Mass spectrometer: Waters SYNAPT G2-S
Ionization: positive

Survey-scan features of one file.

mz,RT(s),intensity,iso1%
98.984,150,1.1e2,-
56.942,150,8.5e1,-
250.896,150,8.4e1,-
125.985,151,2.2e2,-
181.932,151,2.1e2,-
261.905,151,1.4e2,-
100.933,151,1.2e2,-
279.861,151,1.1e2,-
143.956,151,9.8e1,-
173.929,151,8.0e1,-
98.971,152,2.6e2,-
301.074,152,2.4e2,-
101.964,152,1.8e2,-
275.884,152,1.5e2,-
103.956,152,1.4e2,-
195.928,153,7.6e1,-
193.905,154,1.2e2,-
97.945,154,7.6e1,-
184.992,155,2.1e2,-
236.935,155,1.5e2,-
156.889,155,1.3e2,-
413.262,155,1.3e2,-
138.989,155,1.1e2,-
178.909,155,1.0e2,-
239.887,155,5.6e1,-
138.971,156,3.1e2,-
172.976,156,1.5e2,-
130.966,156,1.3e2,-
428.035,156,1.3e2,-
132.995,156,7.0e1,-
96.972,156,1.4e2,-
262.856,156,1.4e2,-
179.927,156,1.2e2,-
173.869,156,9.2e1,-
156.962,156,6.7e1,-
243.883,156,6.7e1,-
131.930,157,3.0e2,-
168.954,157,1.2e2,-
156.075,158,6.2e1,-
214.916,159,4.2e2,-
